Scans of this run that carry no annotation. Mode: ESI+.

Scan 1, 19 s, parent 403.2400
+++ (50-100%): [385.282; 386.227]
++ (15-50%): [283.281; 329.222]
+ (0-15%): [368.259; 357.102; 271.074; 255.084; 343.249; 358.253; 345.299; 273.220; 367.307; 185.106; 326.139; 284.317; 315.240; 359.241; 339.198; 361.306; 305.213; 340.216; 275.219; 169.095; 195.160; 229.155; 277.039; 197.033]

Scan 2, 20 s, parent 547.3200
+++ (50-100%): [529.404; 417.258; 530.294; 512.356]
++ (15-50%): [528.676; 489.301; 449.021; 459.184; 427.157; 487.192; 485.362]
+ (0-15%): [471.301; 503.247; 181.098; 494.368; 329.123; 453.215; 341.291; 343.028; 269.155; 401.399; 415.393; 515.307; 281.182; 501.335; 259.204; 374.098; 227.180]

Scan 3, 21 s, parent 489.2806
+++ (50-100%): [471.117; 480.837; 472.213]
++ (15-50%): [359.202; 431.275; 429.103; 369.155; 401.272]
+ (0-15%): [453.227; 391.023; 454.202; 445.278; 426.333; 283.123; 443.290; 211.049; 415.204; 413.278; 327.235; 197.249; 297.198; 425.239; 412.335; 301.130; 361.250; 357.227; 444.380; 341.162]

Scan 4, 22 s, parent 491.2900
+++ (50-100%): [473.322; 474.324]
++ (15-50%): [456.201; 431.234; 433.352; 403.246; 361.302]
+ (0-15%): [455.206; 393.216; 391.182; 445.307; 377.136; 363.223; 417.346; 123.145; 286.349; 429.395; 193.222; 415.390; 375.278; 215.210; 371.059; 319.323; 349.189; 281.143; 447.228; 291.142; 169.156]

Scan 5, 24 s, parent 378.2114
+++ (50-100%): [361.216; 360.300; 99.099]
++ (15-50%): [157.068; 115.132; 248.139; 123.076; 343.261; 97.091; 141.144; 101.083; 113.084; 131.133; 137.050]
+ (0-15%): [318.276; 297.204; 125.161; 359.277; 85.118; 315.297; 139.075; 231.095; 142.082; 290.094; 287.086; 153.170; 342.356; 171.168]

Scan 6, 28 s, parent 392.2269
+++ (50-100%): [375.163]
++ (15-50%): [374.184; 113.128; 157.128; 357.119; 99.042; 329.245; 115.082; 149.030; 97.053; 123.113; 341.220; 280.248]
+ (0-15%): [125.106; 356.269; 111.053; 262.185; 373.343; 101.060; 127.049; 141.183; 171.169; 167.135; 169.188; 153.094; 315.207; 330.263; 364.223]

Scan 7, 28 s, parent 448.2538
+++ (50-100%): [431.203]
++ (15-50%): [318.182; 430.079; 413.173; 169.056; 115.040; 99.071; 123.082]
+ (0-15%): [157.061; 109.061; 385.276; 141.111; 402.847; 371.249; 113.070; 111.097; 97.029; 137.161; 300.993; 397.247; 127.118; 125.080; 204.079; 187.190; 143.140; 448.253; 154.998; 388.102]

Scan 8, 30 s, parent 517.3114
+++ (50-100%): [499.296; 500.346]
++ (15-50%): [387.304; 459.268; 482.334; 457.160; 429.256; 327.181; 443.229; 311.078; 255.150; 300.279; 481.391; 397.279; 419.200; 471.302; 385.209]
+ (0-15%): [269.130; 454.331; 313.041; 181.113; 341.164; 441.233; 195.230; 403.349; 329.172; 417.228; 283.167]

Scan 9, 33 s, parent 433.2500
+++ (50-100%): [416.256; 415.210]
+ (0-15%): [398.292; 322.955; 397.239; 373.173; 99.132; 387.281; 313.126; 345.299; 113.081; 375.291; 303.280; 388.303; 389.269; 293.236; 320.883; 157.110; 139.174; 382.293; 361.032; 307.238; 275.254; 203.196; 189.218; 351.330; 279.272; 333.135]

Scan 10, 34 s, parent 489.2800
+++ (50-100%): [471.235; 472.215; 480.764]
++ (15-50%): [359.185; 454.310; 429.272; 470.407; 401.203; 283.232]
+ (0-15%): [369.127; 357.217; 453.450; 273.160; 415.200; 431.288; 398.955; 301.257; 269.142; 443.253; 413.301; 125.110; 211.128; 329.226; 169.176; 340.879; 385.198; 412.297; 307.176]

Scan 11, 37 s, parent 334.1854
+++ (50-100%): [317.112]
++ (15-50%): [97.107; 167.155; 101.128; 316.278; 113.119; 157.032; 169.215; 171.092]
+ (0-15%): [299.167; 149.164; 215.202; 123.142; 111.059; 155.192; 141.174; 298.249; 257.145; 288.333; 289.338; 245.247; 203.164; 267.304; 241.120; 246.276; 271.081; 189.126; 95.128]

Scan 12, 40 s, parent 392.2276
+++ (50-100%): [375.198; 374.289]
++ (15-50%): [357.172; 98.981; 113.064; 157.139; 97.095; 329.181]
+ (0-15%): [111.126; 123.147; 115.061; 262.175; 109.107; 280.202; 149.166; 125.052; 169.023; 332.220; 373.241; 347.390; 141.140; 170.971; 101.079; 127.105; 341.255; 279.171; 185.063; 139.127]

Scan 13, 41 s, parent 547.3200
+++ (50-100%): [529.380; 530.325]
++ (15-50%): [417.341; 512.342; 487.423; 489.253; 511.287; 459.245]
+ (0-15%): [503.325; 449.231; 538.747; 361.299; 415.069; 427.245; 343.275; 357.171; 373.121; 528.588; 359.328; 470.371; 303.057; 473.316; 443.027; 374.326; 355.303; 433.319; 123.072; 445.330]

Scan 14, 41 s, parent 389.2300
+++ (50-100%): [372.221; 371.195]
++ (15-50%): [329.110]
+ (0-15%): [331.249; 353.328; 344.209; 345.163; 354.237; 326.233; 343.237; 347.198; 361.217; 315.208; 312.252; 269.128; 169.096; 301.262; 197.186; 279.083; 325.095; 243.089; 333.162; 221.212; 231.154; 259.284; 258.126; 330.213]

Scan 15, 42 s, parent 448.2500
+++ (50-100%): [431.211]
++ (15-50%): [413.290; 318.163; 430.382; 169.062; 385.159; 97.068; 157.024; 109.054; 115.038]
+ (0-15%): [99.073; 371.268; 123.059; 113.085; 187.100; 111.029; 140.984; 124.989; 204.174; 403.320; 397.178; 429.459; 155.182; 143.082; 139.081; 127.051; 166.992; 179.087]

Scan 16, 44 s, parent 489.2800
+++ (50-100%): [471.308; 480.886; 472.373]
++ (15-50%): [359.171; 429.275; 401.282; 391.105; 443.270; 369.275]
+ (0-15%): [453.013; 431.315; 454.261; 470.366; 412.339; 123.086; 426.254; 445.387; 285.173; 225.093; 425.354; 283.169; 427.234; 267.109; 411.349; 347.315; 480.220; 430.525; 211.110]

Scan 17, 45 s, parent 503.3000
+++ (50-100%): [485.215; 486.335]
++ (15-50%): [373.305; 468.305; 445.312; 443.263; 404.926; 383.194]
+ (0-15%): [371.179; 415.186; 467.229; 457.209; 459.310; 311.221; 123.078; 439.312; 255.197; 253.128; 313.162; 286.216; 427.274; 283.266; 197.100; 387.249; 355.259; 327.120; 195.134; 295.077]

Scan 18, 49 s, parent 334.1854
+++ (50-100%): [317.208]
++ (15-50%): [316.380; 101.116; 115.025; 169.163; 171.130; 149.155; 97.124; 111.066; 99.122; 299.207; 157.128]
+ (0-15%): [167.149; 155.120; 281.237; 131.088; 290.069; 215.129; 257.095; 141.122; 125.148; 274.182; 109.098; 259.203; 289.246; 243.264; 165.104; 225.199]

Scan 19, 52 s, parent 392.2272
+++ (50-100%): [375.175; 374.309]
++ (15-50%): [357.287; 157.006; 113.074; 97.069; 99.037; 262.158; 111.096; 149.031; 114.998]
+ (0-15%): [329.247; 280.251; 169.186; 123.163; 167.083; 332.260; 373.203; 341.206; 171.141; 347.141; 131.060; 315.224; 100.996; 187.041; 348.370; 127.104; 245.135]

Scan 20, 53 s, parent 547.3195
+++ (50-100%): [529.330; 530.266; 417.323]
++ (15-50%): [512.258; 487.196; 459.304; 449.177; 357.254; 511.447; 427.136; 489.350]
+ (0-15%): [471.239; 484.268; 528.386; 415.178; 483.139; 470.283; 503.356; 401.166; 538.938; 359.272; 433.181; 271.100; 361.271; 473.239; 485.367; 342.719; 255.195]

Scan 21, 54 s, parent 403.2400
+++ (50-100%): [385.283; 386.309]
++ (15-50%): [283.230; 329.287; 343.318]
+ (0-15%): [345.267; 255.111; 368.283; 367.271; 357.296; 384.429; 305.003; 315.171; 359.367; 271.249; 197.102; 340.324; 295.325; 358.272; 326.130; 123.086; 339.365; 341.361; 331.237; 238.987; 151.095; 181.191; 139.010]

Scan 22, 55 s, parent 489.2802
+++ (50-100%): [471.178; 472.290; 480.853]
++ (15-50%): [453.270; 454.211; 443.346]
+ (0-15%): [359.247; 389.239; 391.112; 431.316; 429.354; 123.035; 369.267; 412.369; 427.313; 357.295; 255.219; 297.129; 283.173; 285.114; 445.290; 279.252; 315.391; 477.868; 229.237; 317.378; 426.368; 243.213]

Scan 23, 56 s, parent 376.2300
+++ (50-100%): [359.183; 157.036]
++ (15-50%): [341.138; 99.112; 358.394; 97.055]
+ (0-15%): [169.178; 115.156; 113.074; 313.208; 299.145; 123.151; 111.151; 331.264; 171.119; 183.006; 246.134; 141.064; 316.076; 340.296; 127.114; 153.155; 165.198; 215.185; 125.146; 109.130; 271.217; 137.175]

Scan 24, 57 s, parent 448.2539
+++ (50-100%): [431.215]
++ (15-50%): [413.137; 318.212; 430.344; 169.094; 113.012]
+ (0-15%): [385.306; 123.084; 157.139; 115.136; 97.112; 187.206; 141.112; 109.132; 371.279; 301.245; 101.092; 204.218; 381.228; 397.258; 395.288; 388.273; 429.467; 229.184; 403.172; 125.065; 143.118; 185.160]

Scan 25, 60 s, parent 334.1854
+++ (50-100%): [317.171]
++ (15-50%): [316.214; 97.124; 171.146; 101.139; 112.982; 169.110; 299.189; 149.104; 99.106; 157.115]
+ (0-15%): [109.128; 167.137; 289.238; 203.108; 123.101; 271.127; 125.104; 306.325; 183.113; 257.220; 187.183; 95.086; 155.132; 145.092; 243.083; 288.090; 201.207]

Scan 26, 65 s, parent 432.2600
+++ (50-100%): [415.294]
+ (0-15%): [397.099; 113.034; 99.011; 381.346; 157.142; 355.286; 123.057; 302.205; 369.176; 111.050]

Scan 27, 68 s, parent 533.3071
+++ (50-100%): [515.293; 524.882; 516.347]
++ (15-50%): [403.167; 498.239; 473.319; 475.375; 459.261; 413.281]
+ (0-15%): [343.230; 123.115; 521.892; 445.232; 487.496; 435.130; 497.297; 273.066; 457.384; 303.134; 331.183; 255.156; 327.251; 417.162; 329.140; 419.212; 321.168; 489.337; 433.222]

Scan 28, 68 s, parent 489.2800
+++ (50-100%): [471.194; 472.204; 480.835]
++ (15-50%): [401.274; 454.315; 431.208]
+ (0-15%): [369.207; 453.230; 429.289; 443.328; 359.251; 445.426; 269.183; 391.167; 283.238; 113.055; 231.076; 201.250; 357.027; 285.224; 197.192; 341.156; 375.217; 413.303; 444.263; 338.962; 407.401; 319.100]

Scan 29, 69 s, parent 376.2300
+++ (50-100%): [359.229; 157.075]
++ (15-50%): [341.122; 99.033]
+ (0-15%): [97.086; 169.116; 123.093; 113.022; 299.210; 313.180; 171.070; 331.299; 111.141; 141.124; 101.105; 109.085; 271.184; 215.137; 316.240; 127.083; 325.314; 246.175; 229.208; 167.165; 125.108; 153.071; 121.081; 95.110]

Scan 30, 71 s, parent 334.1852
+++ (50-100%): [317.183; 316.262]
++ (15-50%): [97.122; 169.153; 171.151; 157.206; 113.119; 299.241; 115.155; 99.129; 149.112; 141.139; 109.129]
+ (0-15%): [111.089; 167.122; 187.136; 274.157; 204.222; 276.268; 143.133; 257.148; 215.237; 139.135; 137.162; 283.189; 131.077; 181.157; 289.255]

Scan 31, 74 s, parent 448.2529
+++ (50-100%): [431.276]
++ (15-50%): [318.170; 413.262; 430.471; 169.067; 123.156; 157.124; 115.070; 99.050; 385.137; 113.009; 97.118]
+ (0-15%): [111.083; 141.091; 109.138; 371.171; 397.386; 125.061; 204.083; 403.303; 381.297; 301.134; 187.158; 101.120; 429.500; 137.064; 388.339; 139.132]

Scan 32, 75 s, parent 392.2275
+++ (50-100%): [375.246; 374.306]
++ (15-50%): [113.052; 357.200; 157.154; 99.029; 373.282; 149.079; 341.134; 115.111; 111.068; 125.116]
+ (0-15%): [329.269; 123.064; 171.142; 109.125; 332.322; 280.146; 262.130; 127.080; 334.217; 169.138; 167.126; 153.066; 315.165; 356.129; 141.070; 139.098]

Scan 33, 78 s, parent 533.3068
+++ (50-100%): [515.383; 524.800; 516.355]
++ (15-50%): [403.244; 475.385; 498.289; 445.362; 473.389; 521.828]
+ (0-15%): [419.299; 489.463; 457.217; 471.496; 343.244; 488.771; 487.409; 514.427; 361.234; 456.246; 347.194; 329.232; 271.169; 435.264; 459.305; 429.307; 255.168; 431.208; 123.079]

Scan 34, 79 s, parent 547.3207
+++ (50-100%): [529.340; 530.364]
++ (15-50%): [417.250; 512.329; 459.293; 487.283; 489.371; 528.656; 359.167; 503.354]
+ (0-15%): [471.302; 470.398; 427.248; 449.087; 415.264; 401.251; 443.218; 123.137; 473.249; 341.262; 343.257; 342.278; 385.227; 457.186; 329.178; 515.356; 485.453; 429.266]

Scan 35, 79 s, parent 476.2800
+++ (50-100%): [459.290]
++ (15-50%): [441.343; 458.420]
+ (0-15%): [346.349; 399.233; 123.066; 457.389; 416.301; 157.102; 413.357; 329.248; 169.068; 227.187; 431.380; 401.276; 425.185; 139.088]

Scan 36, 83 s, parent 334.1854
+++ (50-100%): [317.144]
++ (15-50%): [316.237; 97.071; 171.083; 113.139; 169.168]
+ (0-15%): [334.185; 167.073; 149.071; 109.146; 111.072; 257.278; 157.089; 299.168; 99.080; 141.079; 204.208; 289.222; 131.124; 125.084; 259.105; 274.252; 181.065; 155.142; 271.215; 164.207; 95.109; 246.134]

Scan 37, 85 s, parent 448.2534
+++ (50-100%): [431.224]
++ (15-50%): [318.189; 430.419; 413.268; 169.104; 115.135; 157.077]
+ (0-15%): [113.084; 123.137; 109.064; 97.038; 371.248; 141.101; 99.043; 125.094; 385.270; 204.167; 111.129; 397.332; 127.134; 301.201; 155.042; 429.449; 403.247; 137.094; 229.027; 381.301; 153.129]

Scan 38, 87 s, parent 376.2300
+++ (50-100%): [359.131; 157.033]
++ (15-50%): [341.038; 98.999; 358.249]
+ (0-15%): [97.033; 113.059; 169.060; 313.179; 299.105; 123.093; 125.029; 141.126; 331.230; 127.067; 101.085; 111.080; 115.094; 109.079; 171.014; 316.238; 195.163; 153.040; 357.182; 271.144; 246.181; 155.057; 159.104]

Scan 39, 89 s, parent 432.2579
+++ (50-100%): [416.297; 415.245]
++ (15-50%): [373.259]
+ (0-15%): [387.181; 398.217; 397.383; 321.002; 375.314; 111.149; 389.298; 356.290; 319.192; 335.165; 127.086; 313.338; 323.015; 345.282; 275.269; 113.023; 303.222; 123.135; 289.073; 293.199; 359.334; 423.951; 374.330; 99.091; 388.267]

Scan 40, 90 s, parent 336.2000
+++ (50-100%): [318.164; 319.230]
++ (15-50%): [248.159; 222.159; 300.359]
+ (0-15%): [301.199; 115.104; 101.135; 278.193; 113.125; 290.188; 276.199; 123.164; 204.139; 131.066; 308.267; 109.137; 95.097; 247.221; 294.244; 269.182; 99.099; 157.201; 264.181; 292.306; 234.157; 240.268; 138.057]

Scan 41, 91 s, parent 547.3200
+++ (50-100%): [529.438; 530.313; 417.067]
++ (15-50%): [528.826; 489.310; 487.215; 512.412; 503.279; 449.190; 459.403; 255.077]
+ (0-15%): [401.346; 511.576; 429.300; 501.372; 357.143; 419.337; 538.979; 269.127; 359.250; 473.355; 415.375; 471.241; 405.243; 347.263; 447.336; 485.391; 442.731]

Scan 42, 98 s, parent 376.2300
+++ (50-100%): [359.220; 157.037; 341.143]
++ (15-50%): [99.043; 358.317]
+ (0-15%): [97.088; 113.064; 123.118; 331.150; 299.192; 115.128; 169.081; 141.082; 109.060; 316.217; 215.068; 139.151; 339.993; 246.239; 101.119; 301.126; 155.184; 313.241; 203.158; 325.214; 142.120; 229.248; 357.371]

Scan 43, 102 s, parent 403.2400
+++ (50-100%): [385.227; 386.287]
++ (15-50%): [283.275; 329.354; 255.178]
+ (0-15%): [357.132; 345.204; 343.306; 305.078; 271.135; 326.267; 315.281; 375.249; 367.218; 284.277; 359.263; 289.186; 361.328; 368.305; 321.246; 197.169; 155.127; 340.239; 273.160; 275.214; 369.255; 331.260; 231.191]

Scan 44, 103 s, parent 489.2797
+++ (50-100%): [471.243; 472.288; 480.846]
++ (15-50%): [359.283; 454.253]
+ (0-15%): [401.370; 429.369; 431.382; 369.220; 357.192; 453.392; 445.300; 285.192; 415.362; 478.033; 413.325; 389.294; 443.430; 375.304; 426.282; 265.333; 327.249; 412.365; 299.228; 315.190; 408.281; 319.285; 283.095]

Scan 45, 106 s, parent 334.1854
+++ (50-100%): [317.149]
++ (15-50%): [316.059; 169.072; 101.073; 113.015; 99.120; 171.166]
+ (0-15%): [109.144; 257.075; 157.134; 149.100; 125.127; 204.132; 127.127; 111.086; 271.137; 215.220; 141.118; 167.139; 299.276; 123.060; 241.192; 131.164; 274.106; 288.216; 159.086; 206.096; 306.379]

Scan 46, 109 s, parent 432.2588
+++ (50-100%): [416.213; 415.306]
++ (15-50%): [373.268; 398.289]
+ (0-15%): [321.027; 375.268; 397.243; 275.009; 389.260; 303.269; 333.176; 414.452; 322.939; 382.225; 387.289; 123.122; 331.267; 329.244; 388.225; 113.137; 127.097; 251.074; 345.275; 335.209; 370.314; 319.181; 261.228; 369.334]

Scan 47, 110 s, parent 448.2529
+++ (50-100%): [431.237]
++ (15-50%): [318.186; 413.237; 430.310; 169.098; 113.068; 99.025; 123.088; 157.176]
+ (0-15%): [371.120; 115.143; 97.063; 141.074; 385.227; 412.482; 125.133; 187.124; 429.338; 111.094; 395.281; 403.207; 381.239; 127.129; 165.114; 397.278; 143.132; 101.086; 167.150]

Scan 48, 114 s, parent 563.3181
+++ (50-100%): [545.331]
++ (15-50%): [546.355; 433.230; 503.405; 501.417; 475.313; 528.308; 505.298; 465.242; 319.206; 443.317]
+ (0-15%): [544.430; 333.239; 432.379; 417.227; 489.342; 363.204; 359.255; 527.432; 519.380; 463.326; 517.358; 373.260; 305.210; 335.232; 357.287; 349.193; 389.224]

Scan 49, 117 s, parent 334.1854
+++ (50-100%): [317.144; 316.202; 171.072]
++ (15-50%): [169.161; 97.115; 101.109; 115.083; 149.146; 299.110; 157.159; 113.046; 99.113; 204.234; 167.163; 155.113; 257.231; 141.150; 125.152; 225.111]
+ (0-15%): [109.127; 298.060; 274.256; 289.301; 131.155; 215.138; 127.068; 123.073; 85.066]

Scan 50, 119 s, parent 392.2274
+++ (50-100%): [375.121; 374.212]
++ (15-50%): [357.143; 157.075; 112.983; 98.999; 97.057; 115.119]
+ (0-15%): [329.208; 148.923; 280.201; 123.090; 171.020; 346.218; 111.022; 373.240; 332.218; 150.142; 169.139; 125.134; 109.117; 341.214; 139.026; 384.249; 141.107; 334.280; 333.281; 262.130]

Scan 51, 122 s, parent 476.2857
+++ (50-100%): [459.262; 460.213]
++ (15-50%): [417.307]
+ (0-15%): [389.262; 347.248; 458.377; 419.278; 431.348; 442.336; 123.086; 433.349; 441.285; 377.352; 346.305; 403.206; 277.203; 349.207; 379.009; 307.188; 113.114; 169.130; 157.130; 111.125; 363.131; 323.215; 247.187; 385.217; 416.354]

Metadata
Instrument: LTQ Velos ETD
Run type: pooled QC
Method: LC-MS/MS lipidomics, positive mode
Study: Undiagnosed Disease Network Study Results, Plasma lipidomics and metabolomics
